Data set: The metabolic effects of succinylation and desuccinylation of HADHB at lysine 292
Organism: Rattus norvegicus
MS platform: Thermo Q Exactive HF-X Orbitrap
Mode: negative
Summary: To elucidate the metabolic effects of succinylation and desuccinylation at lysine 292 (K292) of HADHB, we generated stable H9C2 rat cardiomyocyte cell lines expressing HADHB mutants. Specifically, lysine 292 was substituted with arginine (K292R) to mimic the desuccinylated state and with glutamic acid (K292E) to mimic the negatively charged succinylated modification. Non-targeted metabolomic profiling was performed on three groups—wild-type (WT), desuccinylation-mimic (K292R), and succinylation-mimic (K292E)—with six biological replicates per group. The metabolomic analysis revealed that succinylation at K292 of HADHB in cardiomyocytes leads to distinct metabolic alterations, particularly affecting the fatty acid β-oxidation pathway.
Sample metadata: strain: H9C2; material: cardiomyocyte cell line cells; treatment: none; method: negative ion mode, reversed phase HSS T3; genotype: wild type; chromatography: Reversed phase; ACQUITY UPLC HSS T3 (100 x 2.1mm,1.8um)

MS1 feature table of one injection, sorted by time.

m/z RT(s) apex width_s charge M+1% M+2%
280.9782 118 1.4e6 21 - - -
298.9305 118 8.6e5 25 - - -
377.0327 118 7.6e5 25 - - -
197.8076 118 6.3e5 21 - - -
217.0023 118 6.0e5 27 - - -
213.1854 118 5.4e5 10 - - -
258.9293 118 5.4e5 8 - - -
327.9345 118 5.4e5 10 - - -
567.9597 118 5.1e5 9 - - -
116.0342 119 1.8e6 85 - - -
261.0553 119 7.0e5 18 - - -
107.0241 119 5.9e5 13 - - -
127.0138 119 5.9e5 37 - - -
108.0443 119 5.3e5 8 - - -
328.0589 119 5.2e5 5 - - -
618.9215 120 6.9e5 25 - - -
130.0804 120 5.2e5 5 - - -
144.1022 120 2.3e6 7 - - -
218.0771 120 1.6e6 7 - - -
708.1262 120 1.6e6 7 - - -
405.1648 120 1.3e6 6 - - -
137.0714 120 8.0e5 19 - - -
322.0881 120 8.0e5 7 - - -
256.0764 121 6.2e6 9 1 11 -
146.0812 121 6.2e6 8 1 9 -
453.9793 121 1.1e6 7 - - -
391.9782 121 8.5e5 8 - - -
393.9760 121 6.7e5 10 - - -
92.9235 121 6.0e5 4 - - -
154.0615 121 5.5e5 8 - - -
342.5660 122 3.9e6 9 2 27 -
336.0179 122 1.6e6 8 - - -
436.0379 122 8.9e5 11 - - -
579.1514 122 6.2e5 5 - - -
442.0495 122 5.1e5 6 - - -
437.2148 123 3.0e6 7 1 23 -
396.0208 123 2.6e6 10 - - -
459.1954 123 2.6e6 6 1 23 -
458.0198 123 1.6e6 8 - - -
245.1138 123 1.4e6 11 - - -
